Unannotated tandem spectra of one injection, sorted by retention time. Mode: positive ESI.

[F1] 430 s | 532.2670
368.1859,1.00  368.2050,0.86  491.2484,0.40  167.0931,0.35  318.2846,0.32  369.2327,0.32  433.1727,0.30  178.1015,0.29  350.2700,0.28  514.3755,0.28  311.1746,0.26  338.2462,0.26  407.0936,0.26  507.2154,0.26  196.1672,0.25  437.2270,0.24  369.2036,0.23  322.1221,0.23  305.2123,0.23  263.1185,0.23  248.1375,0.22  497.2956,0.22  482.1488,0.21  215.1333,0.21  255.1128,0.21  473.2168,0.20  246.1277,0.18  180.1035,0.18

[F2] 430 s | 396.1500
378.1719,1.00  352.1887,0.62  334.1742,0.58  350.2700,0.47  235.2181,0.41  351.2058,0.31  165.8807,0.27  211.0838,0.24  240.1074,0.23  231.1443,0.20  91.0575,0.20  185.2090,0.19  274.1508,0.19  255.1484,0.18  354.1669,0.18  250.1265,0.18  313.1650,0.17  379.1857,0.17  133.0698,0.16  100.0495,0.16  121.0092,0.16  149.1018,0.16  234.1526,0.16  378.1544,0.16  245.1447,0.15  243.0992,0.15  291.1303,0.15  180.1480,0.15

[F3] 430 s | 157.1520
128.0635,1.00  141.0704,0.82  142.0754,0.74  115.0555,0.31  129.0746,0.28  143.0857,0.21  72.0785,0.19  127.0572,0.16  154.0711,0.15  143.0762,0.13  115.0632,0.09  74.9352,0.08  115.0483,0.08  116.0544,0.07  141.0496,0.07  102.0407,0.05  57.0693,0.05  101.0349,0.05  129.1694,0.05  129.0669,0.05

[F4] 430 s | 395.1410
231.1592,1.00  164.1452,0.43  378.1791,0.43  225.1687,0.38  121.1075,0.37  119.0947,0.33  137.1034,0.33  223.1407,0.30  359.2297,0.30  135.1145,0.28  331.2381,0.28  135.0889,0.27  220.1045,0.27  333.2457,0.26  377.2631,0.26  378.1630,0.26  131.0885,0.25  232.1727,0.25  105.0714,0.24  139.0415,0.24  149.1335,0.24  215.0932,0.24  122.0678,0.23  107.0514,0.22  140.9931,0.22  318.2514,0.22  329.2667,0.22  158.1006,0.21

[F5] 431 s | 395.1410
230.1536,1.00  377.2025,0.72  207.1459,0.63  148.0825,0.53  232.1696,0.50  377.2793,0.50  171.1052,0.42  191.1105,0.42  223.0403,0.39  207.1099,0.38  203.1411,0.38  232.1063,0.37  147.1194,0.33  106.0664,0.32  167.1285,0.32  159.1035,0.31  133.0556,0.31  295.1771,0.31  271.1679,0.30  131.0895,0.28  162.0930,0.27  265.1648,0.27  269.1474,0.27  368.2915,0.27  121.1073,0.26  121.1025,0.25  111.0407,0.25  181.1102,0.25

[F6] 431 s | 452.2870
288.1975,1.00  289.1975,0.11  206.1125,0.04  412.1957,0.03  288.1679,0.03  411.1799,0.03  200.1546,0.03  335.2293,0.02  145.1040,0.02  399.1973,0.02  392.2397,0.02  289.2142,0.02  247.1278,0.02

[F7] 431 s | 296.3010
72.0776,1.00  72.0837,0.71

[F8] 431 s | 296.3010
72.0817,1.00  209.1495,0.67  185.1234,0.49  194.1100,0.35

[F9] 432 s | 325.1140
237.1298,1.00  265.1235,0.75  223.1143,0.61  195.1173,0.52  209.1326,0.43  265.1360,0.41  222.1031,0.30  181.1076,0.29  210.1391,0.27  180.0965,0.25  162.1313,0.22  224.1324,0.21  155.0914,0.20  166.0807,0.20  194.1102,0.18  233.0936,0.17  179.0900,0.16  205.1058,0.16  209.1420,0.16  177.0974,0.16  209.0969,0.15  225.0682,0.14  276.2391,0.13  183.1255,0.13  109.0639,0.13  131.0849,0.13  119.0857,0.12  91.0611,0.12

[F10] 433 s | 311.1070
237.1264,1.00  222.1073,0.82  250.0967,0.77  209.0990,0.72  224.1224,0.68  204.0934,0.47  265.1227,0.46  267.1487,0.45  171.0808,0.45  209.1366,0.44  234.1122,0.41  223.1092,0.41  194.1100,0.39  217.0884,0.39  211.1177,0.38  283.1430,0.35  181.0949,0.34  97.0664,0.31  195.1178,0.30  221.1307,0.30  167.0829,0.29  159.0775,0.28  206.1165,0.27  105.0697,0.26  145.1087,0.26  215.1538,0.25  239.1476,0.25  163.1172,0.23

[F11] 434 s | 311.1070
237.1311,1.00  222.1029,0.96  265.1217,0.82  209.0950,0.67  145.1072,0.57  221.1351,0.50  195.1185,0.50  225.1295,0.41  209.1054,0.40  140.0659,0.39  171.0796,0.39  224.1246,0.37  167.0862,0.37  217.0898,0.37  105.0746,0.34  201.0951,0.33  143.0907,0.33  155.0853,0.31  199.0806,0.30  250.1032,0.29  151.0094,0.29  237.1390,0.28  122.0704,0.28  168.1051,0.28  210.1003,0.27  199.1204,0.27  195.0838,0.27  203.0668,0.27

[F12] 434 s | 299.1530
218.1604,1.00  235.1058,0.94  183.1125,0.86  113.1014,0.85  137.0604,0.76  255.1882,0.69  157.0526,0.68  181.0977,0.68  193.1037,0.59  133.0632,0.58  194.1360,0.58  116.0684,0.56  136.1151,0.56  149.0934,0.56  167.0910,0.56  175.1355,0.52  160.1119,0.48  217.1851,0.48  93.0722,0.45  211.0970,0.45  263.0968,0.45  211.1179,0.44  226.1310,0.44  235.1473,0.43  266.1058,0.43  197.1277,0.42  119.0833,0.41  187.1289,0.41

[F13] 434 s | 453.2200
290.2126,1.00  290.2309,0.24  335.1524,0.11  176.1037,0.08  322.1225,0.07  279.1711,0.07  367.1315,0.07  177.0940,0.07  288.1321,0.07  394.3085,0.06  378.3187,0.06  417.1445,0.06  207.0160,0.06  149.1051,0.06  83.0869,0.06  236.1794,0.06  199.1462,0.06  253.0739,0.06  272.2110,0.06  285.2476,0.06  271.2515,0.05  287.1375,0.05  206.1242,0.05  97.0659,0.05  227.1850,0.05  238.1487,0.05  382.2046,0.05  410.2037,0.05

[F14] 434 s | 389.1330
237.1281,1.00  239.1455,0.77  283.1331,0.59  211.1160,0.52  325.1401,0.42  265.1286,0.38  311.1331,0.36  265.1171,0.30  267.1437,0.27  211.1563,0.25  240.1528,0.23  297.1408,0.22  293.1229,0.22  226.1882,0.21  195.1125,0.19  325.1563,0.18  213.0940,0.18  107.0935,0.17  203.1057,0.17  210.1456,0.17  209.0992,0.16  224.1134,0.16  221.1338,0.16  247.0674,0.15  169.1068,0.13  109.1038,0.13  121.1054,0.12  226.1479,0.12

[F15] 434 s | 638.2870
155.0753,1.00  155.0674,1.00  345.1561,0.41  638.2906,0.39  259.1183,0.36  241.1076,0.26  173.0790,0.25  156.0757,0.22  363.1695,0.18  327.1624,0.14  191.0896,0.14  620.3255,0.12  327.1492,0.12  479.7089,0.10  579.3008,0.10  484.7638,0.10  277.1469,0.09  474.2434,0.09  449.2116,0.08  621.2720,0.08  300.2869,0.08  391.2531,0.08  412.1941,0.08  300.2067,0.07  328.1517,0.07  385.1802,0.07  629.3414,0.07  559.2662,0.07

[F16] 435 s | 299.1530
259.1176,1.00  282.2193,0.96  133.0690,0.76  242.1631,0.76  251.0799,0.67  137.0602,0.65  202.0874,0.63  283.3251,0.54  119.0833,0.52  200.1306,0.52  183.1156,0.52  141.1108,0.51  145.0893,0.51  201.0596,0.47  238.1766,0.47  168.1028,0.46  244.1268,0.46  147.0893,0.45  91.0578,0.44  218.1994,0.44  273.1726,0.44  294.0639,0.44  196.1299,0.42  197.1342,0.42  212.1363,0.42  241.1707,0.38  297.2513,0.38  188.1281,0.37

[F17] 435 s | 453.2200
290.2132,1.00  453.2186,0.12  190.1199,0.05  224.2374,0.04  272.1997,0.04  283.0891,0.04  184.1497,0.04  191.1559,0.03  229.0512,0.03  281.1025,0.03  287.1273,0.03  392.2345,0.03  93.0755,0.03  121.1015,0.03  367.1407,0.03  189.1366,0.03  307.2012,0.03  408.2779,0.02  412.1667,0.02  186.1514,0.02  413.2042,0.02  233.0901,0.02  254.1896,0.02  281.1146,0.02  289.2332,0.02  149.0991,0.02  420.2742,0.02  208.1379,0.02

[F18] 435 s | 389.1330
237.1263,1.00  265.1223,0.88  239.1425,0.68  325.1440,0.62  311.1456,0.57  240.1460,0.46  284.1421,0.44  147.0796,0.43  221.0856,0.43  277.1100,0.43  238.1360,0.42  320.1617,0.40  329.1881,0.40  221.1357,0.37  255.1392,0.37  329.1490,0.32  179.0714,0.30  282.1411,0.29  183.1270,0.28  225.0907,0.28  293.1241,0.28  57.0735,0.27  211.1134,0.27  231.0587,0.27  311.1284,0.26  349.2002,0.26  371.1943,0.25  123.0817,0.24

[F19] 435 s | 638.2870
155.0732,1.00  638.2903,0.52  173.0818,0.38  629.8428,0.25  259.1172,0.24  455.6824,0.21  611.8477,0.19  241.1072,0.18  504.8271,0.17  562.0674,0.14  475.2584,0.13  449.2020,0.13  69.0323,0.13  195.1236,0.12  431.1995,0.12  476.2339,0.11  327.1470,0.11  474.2498,0.11  69.0382,0.10  595.2874,0.09  131.0844,0.09  382.1526,0.09  391.1897,0.09  149.0936,0.09  156.0771,0.09  171.0735,0.08  161.1257,0.08  241.1192,0.08

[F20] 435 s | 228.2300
172.0776,1.00  198.0905,0.80  213.1145,0.70  186.0903,0.45  195.1024,0.43  186.0981,0.38  60.0804,0.38  172.0687,0.28  200.1149,0.27  109.1024,0.23  212.1176,0.23  200.1041,0.22  198.1002,0.21  60.0867,0.20  182.0979,0.18  145.0995,0.17  167.0750,0.17  188.0643,0.16  57.0729,0.16  187.0950,0.15  194.0952,0.14  98.9865,0.14  184.0776,0.14  210.1315,0.13  173.0889,0.13  212.1061,0.13  58.0622,0.11  199.0996,0.11

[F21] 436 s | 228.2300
60.0815,1.00  172.0781,0.51  198.0900,0.37  186.0911,0.29  71.0844,0.16  153.0760,0.16  200.1030,0.15  181.1033,0.15  195.1107,0.12  182.0958,0.11  212.1062,0.11  184.1178,0.10  167.0863,0.10  173.0965,0.10  171.1076,0.09  95.0822,0.09  194.0947,0.09  71.0900,0.08  200.1128,0.08  187.0974,0.08  144.0850,0.08  186.1049,0.08  215.0817,0.08  185.1148,0.08  168.1023,0.07  183.0631,0.07  109.0999,0.07  145.1013,0.07

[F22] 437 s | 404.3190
240.2325,1.00  241.2338,0.10  158.1533,0.07  305.1445,0.03

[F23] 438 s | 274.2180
162.1307,1.00  203.1659,0.59  161.1200,0.46  95.0865,0.43  231.1113,0.41  175.1383,0.41  192.1748,0.36  162.1233,0.34  148.1130,0.33  188.1445,0.29  190.1619,0.29  217.0946,0.28  150.1309,0.26  232.1672,0.25  176.1114,0.23  259.1334,0.23  183.1153,0.22  120.0820,0.20  102.0974,0.20  147.1003,0.20  177.1143,0.20  234.1241,0.19  121.0911,0.19  146.0942,0.19  123.9985,0.19  93.0753,0.17  148.0843,0.17  189.1595,0.17

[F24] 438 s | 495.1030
347.1102,1.00  295.2867,0.29  332.2274,0.27  331.2034,0.24  221.0836,0.21  332.2599,0.21  155.0754,0.19  331.2530,0.19  395.1865,0.16  119.0872,0.15  233.1143,0.15  331.2304,0.14  310.1809,0.14  436.2043,0.14  207.0749,0.14  477.2762,0.13  284.1761,0.13  460.6815,0.13  285.1335,0.12  114.0948,0.12  437.1695,0.12  175.0712,0.11  303.1810,0.11  410.1890,0.11  114.0882,0.11  179.1012,0.10  224.1284,0.10  377.2288,0.10

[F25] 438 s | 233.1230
107.0861,1.00  131.0852,0.73  91.0549,0.70  190.1030,0.62  129.0703,0.54  79.0532,0.47  117.0741,0.46  105.0749,0.46  175.0744,0.45  145.1024,0.45  191.1098,0.44  105.0690,0.38  131.0919,0.31  159.0827,0.30  93.0718,0.28  190.0918,0.28  144.0956,0.27  189.0920,0.20  143.0909,0.19  218.1025,0.18  149.0939,0.18  128.0661,0.18  177.0934,0.18  92.0595,0.16  121.1010,0.15  233.1205,0.15  149.1015,0.14  190.1150,0.13

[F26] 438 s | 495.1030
347.1089,1.00  332.2165,0.79  149.1012,0.53  332.2696,0.52  395.2749,0.48  332.2357,0.47  348.1135,0.44  131.0876,0.40  332.1865,0.39  213.0899,0.36  294.2812,0.36  314.2066,0.35  145.1081,0.33  312.2916,0.32  331.2453,0.31  487.2859,0.31  347.1255,0.29  209.1354,0.29  477.2950,0.28  277.0818,0.28  450.2427,0.28  460.2456,0.28  408.1310,0.27  455.1221,0.27  478.2648,0.27  263.2031,0.26  285.1398,0.26  315.2619,0.25

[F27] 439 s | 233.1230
131.0860,1.00  107.0845,0.87  129.0720,0.46  177.0897,0.46  91.0541,0.45  190.1034,0.42  93.0714,0.40  105.0691,0.39  149.0979,0.38  175.0759,0.34  145.0995,0.30  145.1077,0.25  107.0936,0.20  143.0837,0.19  177.1016,0.18  189.0947,0.17  119.0847,0.16  159.1194,0.16  108.0885,0.16  79.0568,0.15  218.0969,0.15  107.0524,0.13  191.1060,0.13  121.0995,0.13  176.0825,0.13  159.0793,0.12  163.1152,0.11  190.0923,0.11

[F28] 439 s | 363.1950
323.1448,1.00  137.1067,0.82  200.1398,0.77  119.0847,0.63  81.0737,0.47  237.0607,0.45  323.1307,0.43  363.1911,0.43  173.1347,0.40  238.1373,0.39  145.1068,0.37  219.1053,0.35  190.1639,0.34  195.0883,0.34  305.1793,0.34  94.0742,0.33  137.0612,0.33  220.1213,0.33  328.0596,0.33  161.1011,0.32  147.0732,0.32  198.0852,0.31  327.8656,0.31  186.0952,0.30  262.1737,0.30  322.1509,0.30  126.9771,0.29  189.0929,0.29

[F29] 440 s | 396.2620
232.1700,1.00  233.1734,0.12  176.1077,0.11  68.0498,0.09  109.0666,0.04  214.1603,0.03  93.0694,0.03  140.1073,0.02  165.1293,0.02  110.0605,0.02

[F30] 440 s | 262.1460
262.1476,1.00  246.1281,0.19  247.1239,0.19  191.0781,0.16  246.1095,0.15  247.1347,0.10  203.1271,0.08  202.1331,0.07  232.0971,0.06  105.0405,0.05  203.1380,0.05  206.0831,0.05  247.1457,0.05  232.1185,0.04  119.0875,0.04  205.1014,0.04  244.1158,0.04  218.1941,0.04  105.0759,0.04  136.0760,0.04  107.0883,0.03  190.0752,0.03  222.1045,0.03  142.0687,0.03  144.0920,0.03  248.1193,0.03  239.0518,0.03  109.0636,0.03

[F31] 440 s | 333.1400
168.1739,1.00  169.1779,0.50  134.0587,0.39  140.0752,0.37  298.2544,0.35  135.0792,0.31  232.1469,0.31  247.0930,0.31  316.1234,0.29  124.1140,0.28  205.0844,0.26  209.0956,0.25  167.0914,0.24  131.0846,0.23  163.1128,0.23  240.1657,0.23  246.0971,0.23  293.1047,0.23  251.0499,0.22  252.1034,0.22  264.1931,0.22  287.1003,0.21  105.0792,0.20  143.0850,0.20  273.1581,0.20  217.1182,0.19  241.0858,0.19  122.1064,0.19

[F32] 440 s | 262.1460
262.1449,1.00  246.1289,0.43  246.1140,0.38  247.1396,0.25  247.1201,0.22  179.0956,0.15  232.1244,0.14  156.1047,0.13  246.1487,0.12  191.0858,0.11  202.1244,0.11  91.0518,0.11  147.0762,0.11  131.0878,0.10  233.1181,0.10  232.1076,0.09  173.0942,0.08  161.9927,0.07  142.0647,0.07  247.1088,0.07  109.1031,0.07  117.0744,0.07  222.1338,0.07  190.0718,0.06  151.1189,0.06  147.0623,0.06  177.0512,0.06  247.0836,0.06

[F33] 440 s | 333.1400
205.0507,1.00  220.1063,0.99  159.0876,0.95  168.1736,0.95  247.1329,0.82  162.0001,0.78  84.0484,0.68  193.0975,0.64  147.1173,0.63  179.1028,0.55  233.1236,0.55  192.1355,0.53  245.1156,0.53  111.0840,0.49  112.0572,0.49  119.0864,0.49  169.1823,0.49  272.1362,0.49  129.0653,0.48  145.1001,0.48  169.1707,0.45  269.0839,0.44  177.1370,0.43  255.2151,0.43  132.0368,0.41  316.2260,0.40  96.0838,0.39  188.1123,0.38

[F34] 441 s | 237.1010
149.0427,1.00  175.0595,0.74  163.0571,0.51  171.1169,0.31  186.1413,0.31  150.0537,0.25  157.1016,0.21  148.0330,0.18  190.0820,0.16  163.0645,0.15  143.0863,0.12  162.0539,0.12  171.1302,0.11  222.1253,0.10  135.0259,0.10  148.0399,0.10  177.0694,0.09  223.1494,0.09  176.0619,0.08  158.1111,0.08  189.0740,0.08  129.0745,0.07  141.0722,0.07  161.0406,0.07  105.0676,0.07  172.1176,0.06  144.0947,0.06  119.0851,0.05

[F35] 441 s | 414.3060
250.2172,1.00  251.2222,0.21  190.0877,0.18  282.1842,0.11  149.0980,0.10  180.1743,0.09  105.0717,0.08  162.0550,0.08  250.1745,0.06  161.1376,0.06  296.2128,0.06  165.0765,0.05  283.1549,0.05  298.2036,0.05  136.0753,0.04  280.1870,0.04  107.0863,0.04  397.2004,0.04  125.1017,0.04  249.1420,0.04  205.1441,0.04  127.1354,0.04  324.1963,0.04  168.0641,0.04  302.1660,0.04  325.2045,0.04  213.1399,0.04  164.0689,0.04

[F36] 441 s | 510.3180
346.2223,1.00  328.2121,0.26  347.2231,0.17  274.2176,0.10  264.1424,0.10  219.1235,0.09  329.2141,0.05  149.0960,0.04  229.1027,0.03  347.2467,0.03  510.3143,0.03  492.3378,0.03  403.2202,0.03  303.1165,0.03  89.0615,0.02

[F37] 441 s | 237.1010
163.0573,1.00  149.0415,0.96  171.1191,0.80  175.0581,0.80  150.0467,0.50  148.0344,0.41  157.1051,0.41  162.0528,0.31  222.1266,0.25  157.0968,0.23  191.0885,0.21  150.0567,0.21  186.1422,0.17  142.0777,0.16  190.0785,0.14  143.0948,0.13  147.0291,0.12  189.0714,0.11  134.0267,0.10  177.0762,0.10  161.0422,0.09  176.0681,0.09  158.1039,0.08  119.0864,0.08  130.0810,0.08  134.0179,0.07  105.0745,0.07  194.0987,0.07

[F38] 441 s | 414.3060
250.2173,1.00  282.1867,0.82  105.0711,0.48  161.1377,0.40  190.0873,0.28  283.1905,0.26  324.1991,0.24  162.0562,0.21  251.2171,0.16  121.0692,0.15  296.1996,0.15  379.1946,0.12  239.1281,0.12  136.0785,0.12  208.0928,0.12  161.1452,0.11  121.1017,0.10  209.1121,0.10  162.1347,0.09  204.0990,0.08  164.1027,0.08  373.1727,0.08  107.0881,0.08  129.0768,0.08  324.2115,0.08  188.1469,0.07  302.1801,0.07  373.1527,0.07

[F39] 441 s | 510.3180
346.2236,1.00  328.2125,0.27  347.2194,0.17  274.2181,0.11  149.1026,0.10  510.3230,0.09  347.2348,0.07  264.1378,0.05  329.2137,0.04  265.1028,0.04  264.1507,0.03  121.1024,0.03  276.7412,0.03  219.1275,0.03  346.2763,0.03  265.1166,0.03  288.1781,0.03  303.1337,0.03  101.0637,0.03  453.1152,0.02  229.1091,0.02  205.1026,0.02  302.2159,0.02  131.0895,0.02  219.1184,0.02

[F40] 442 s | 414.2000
282.1861,1.00  190.0873,0.60  105.0711,0.41  162.0546,0.32  164.0736,0.32  324.1962,0.25  161.1338,0.23  148.0774,0.20  296.2015,0.16  283.1953,0.16  250.2168,0.14  208.0929,0.13  136.0745,0.12  208.1014,0.11  121.0640,0.08  325.1958,0.07  324.2108,0.07  297.2099,0.06  209.1028,0.06  147.0855,0.06  191.0866,0.06  105.0632,0.06  148.0896,0.05  147.1205,0.05  136.0868,0.05  310.2209,0.05  283.1792,0.05  176.1132,0.04

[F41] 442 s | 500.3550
117.0912,1.00  441.7894,0.56  336.2281,0.45  336.2130,0.40  319.2814,0.38  134.0680,0.35  318.2794,0.33  175.1332,0.33  384.1737,0.33  336.2597,0.23  211.1071,0.22  305.2167,0.21  121.1030,0.20  147.1178,0.20  318.2910,0.19  138.0920,0.19  252.2010,0.18  337.0737,0.18  296.3488,0.18  231.0940,0.17  261.1150,0.17  336.2463,0.16  311.1354,0.16  319.3019,0.15  451.2197,0.15  191.1090,0.14  273.1432,0.14  282.1133,0.14

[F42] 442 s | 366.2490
202.1593,1.00  203.1624,0.12  110.0953,0.05  146.0998,0.05  202.1392,0.02

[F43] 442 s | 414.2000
282.1858,1.00  190.0893,0.41  162.0545,0.38  324.1965,0.30  296.2024,0.29  105.0700,0.28  161.1328,0.27  121.0650,0.23  164.0694,0.22  283.1906,0.19  208.0989,0.19  148.0823,0.11  148.0746,0.11  162.1355,0.11  147.0827,0.09  164.0801,0.07  325.2063,0.07  297.1969,0.07  169.1381,0.06  308.1972,0.06  163.0555,0.06  309.1895,0.05  397.3105,0.05  119.0940,0.05  191.0801,0.05  251.2222,0.04  296.2171,0.04  136.0740,0.04

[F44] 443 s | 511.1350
265.1081,1.00  207.0679,0.27  348.2581,0.24  149.0241,0.12  453.1272,0.09  266.1076,0.08  149.0972,0.06  348.2185,0.06  229.0444,0.06  249.1084,0.05  330.2480,0.05  123.0560,0.04  121.1007,0.04  330.2284,0.04  287.0920,0.03

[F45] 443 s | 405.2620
241.1706,1.00  159.0925,0.15  242.1748,0.11  274.2159,0.03  149.0941,0.03  121.1030,0.02  242.2147,0.02

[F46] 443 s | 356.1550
192.0699,1.00  192.0570,0.19  152.1383,0.16  147.0849,0.16  316.2135,0.15  227.0403,0.12  97.1058,0.11  229.1350,0.11  255.1454,0.09  338.1765,0.09  167.0857,0.09  216.1404,0.09  121.0642,0.09  271.1717,0.08  307.9439,0.08  316.1462,0.08  97.0655,0.08  123.0834,0.08  276.1930,0.07  240.1425,0.07  294.3136,0.07  175.0145,0.06  252.8244,0.06  274.2253,0.06  337.8759,0.06  161.1035,0.06  179.0770,0.06  135.0868,0.06

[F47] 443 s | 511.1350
265.1104,1.00  207.0650,0.24  348.2538,0.22  229.0475,0.20  149.0953,0.12  453.1135,0.12  207.0800,0.10  345.1397,0.10  149.0248,0.07  347.2068,0.07  348.2713,0.06  330.2488,0.06  347.2216,0.06  266.1090,0.06  348.2238,0.05  465.2505,0.05  287.0803,0.05  114.0979,0.05  266.1241,0.05  97.1081,0.05  376.1913,0.05  303.1387,0.05  157.0925,0.05  221.1176,0.05  125.0605,0.04  217.1555,0.04  334.2694,0.04  392.3431,0.04

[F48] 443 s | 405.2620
241.1704,1.00  159.0932,0.13  242.1761,0.12  149.0974,0.05  131.0844,0.03  274.2158,0.02

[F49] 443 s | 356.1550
192.0648,1.00  109.0691,0.27  313.1995,0.25  139.0355,0.15  257.0965,0.13  123.1261,0.13  237.1227,0.12  258.1369,0.12  135.0797,0.12  338.1725,0.12  163.0945,0.11  185.0811,0.11  271.1787,0.11  315.1570,0.11  189.1291,0.11  298.1355,0.11  288.1854,0.11  310.1952,0.10  202.0649,0.10  159.1163,0.09  210.0859,0.09  211.0010,0.09  117.0839,0.09  178.1293,0.09  202.1266,0.09  251.1464,0.09  118.0898,0.09  138.1122,0.09

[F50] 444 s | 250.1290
235.1360,1.00  222.1292,0.26  236.1417,0.12  221.1189,0.10  234.1290,0.08  220.1216,0.07  223.1287,0.03  221.1299,0.03  223.1428,0.03  207.1077,0.03  105.0690,0.03  107.0900,0.02  208.1167,0.02

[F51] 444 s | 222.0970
207.1041,1.00  206.0963,0.17  208.1095,0.09  165.0732,0.07  166.0798,0.06  220.1152,0.04  179.0843,0.04  206.1069,0.03

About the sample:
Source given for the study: cover crops
Preparation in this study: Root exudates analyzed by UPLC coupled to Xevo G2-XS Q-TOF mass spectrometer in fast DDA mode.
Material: root exudate
Title: CoverCrop RootExudates LCMS/MS DDA
